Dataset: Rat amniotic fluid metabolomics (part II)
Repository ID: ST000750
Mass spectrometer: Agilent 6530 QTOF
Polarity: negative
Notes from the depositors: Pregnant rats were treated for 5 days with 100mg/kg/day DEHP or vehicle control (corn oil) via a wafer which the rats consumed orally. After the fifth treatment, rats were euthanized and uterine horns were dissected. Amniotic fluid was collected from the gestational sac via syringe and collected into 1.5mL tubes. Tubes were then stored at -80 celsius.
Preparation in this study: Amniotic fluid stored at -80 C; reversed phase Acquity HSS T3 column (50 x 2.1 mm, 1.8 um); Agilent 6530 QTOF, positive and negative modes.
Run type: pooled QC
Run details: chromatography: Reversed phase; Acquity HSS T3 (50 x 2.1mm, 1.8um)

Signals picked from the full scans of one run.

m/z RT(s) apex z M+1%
834.519 1618 1.0e3 - -
189.916 1619 1.1e3 - -
169.833 1619 1.0e3 - -
138.895 1620 1.2e3 - -
137.894 1620 9.6e2 - -
259.872 1620 1.8e3 - -
845.677 1621 2.5e3 1 60
195.812 1621 1.0e3 - -
193.857 1622 2.2e3 - -
859.689 1622 2.2e3 1 62
115.954 1623 9.4e2 - -
201.882 1624 1.9e3 - -
209.834 1625 1.1e3 - -
248.965 1626 1.7e3 - -
219.834 1627 1.1e3 - -
260.898 1628 1.9e3 - -
225.799 1628 9.8e2 - -
256.236 1628 9.5e2 - -
508.876 1629 9.3e2 - -
967.004 1629 9.2e2 - -
173.929 1630 2.5e3 - -
222.841 1630 1.2e3 - -
184.908 1631 9.4e2 - -
846.664 1631 2.7e3 1 51
856.689 1631 2.5e3 1 67
482.875 1631 1.0e3 - -
942.635 1632 4.1e3 1 63
189.917 1632 1.1e3 - -
285.878 1632 1.5e3 - -
198.864 1632 9.4e2 - -
834.526 1633 1.0e3 - -
260.902 1633 1.6e3 - -
226.977 1633 9.7e2 - -
251.844 1634 1.0e3 - -
859.535 1634 2.6e3 - -
203.887 1635 1.2e3 - -
130.878 1635 1.1e3 - -
232.912 1636 1.2e3 - -
268.860 1636 9.6e2 - -
352.917 1636 9.4e2 - -
860.539 1637 1.4e3 - -
184.910 1637 1.1e3 - -
298.860 1637 1.2e3 - -
201.882 1638 2.2e3 - -
158.893 1638 1.0e3 - -
246.890 1638 9.9e2 - -
508.874 1638 9.2e2 - -
165.897 1638 1.5e3 - -
666.605 1639 1.3e3 1 49
752.550 1640 3.4e3 1 62
190.903 1640 1.1e3 - -
219.837 1640 1.1e3 - -
115.952 1641 9.7e2 - -
656.577 1641 1.5e3 - -
232.913 1642 1.2e3 - -
339.199 1642 1.2e3 - -
149.921 1643 9.9e2 - -
291.786 1643 9.3e2 - -
219.834 1643 1.1e3 - -
195.813 1645 9.6e2 - -
260.900 1646 1.5e3 - -
201.877 1646 2.0e3 - -
137.893 1647 9.9e2 - -
174.879 1647 9.5e2 - -
189.916 1648 1.2e3 - -
207.920 1648 9.5e2 - -
298.859 1650 1.2e3 - -
328.890 1650 9.6e2 - -
232.912 1650 1.2e3 - -
692.621 1651 2.9e3 - -
328.890 1651 9.7e2 - -
682.591 1652 3.5e3 1 47
192.927 1652 1.2e3 - -
249.844 1652 1.9e3 - -
693.624 1653 1.5e3 - -
158.893 1653 9.6e2 - -
967.002 1653 1.0e3 - -
300.902 1654 9.6e2 - -
225.799 1654 1.0e3 - -
218.959 1655 1.6e3 - -
201.881 1656 2.1e3 - -
138.894 1656 1.1e3 - -
219.837 1657 1.0e3 - -
232.911 1657 1.2e3 - -
352.920 1658 9.4e2 - -
222.843 1659 1.0e3 - -
201.884 1660 1.8e3 - -
246.888 1661 1.3e3 - -
298.862 1661 1.0e3 - -
289.832 1661 1.0e3 - -
260.898 1662 1.5e3 - -
197.809 1665 1.5e3 - -
173.927 1665 3.3e3 - -
201.886 1665 2.7e3 - -
169.834 1665 1.2e3 - -
209.834 1665 1.2e3 - -
269.841 1665 1.1e3 - -
927.677 1666 2.2e3 - -
945.638 1666 1.1e3 1 64
189.916 1666 1.1e3 - -
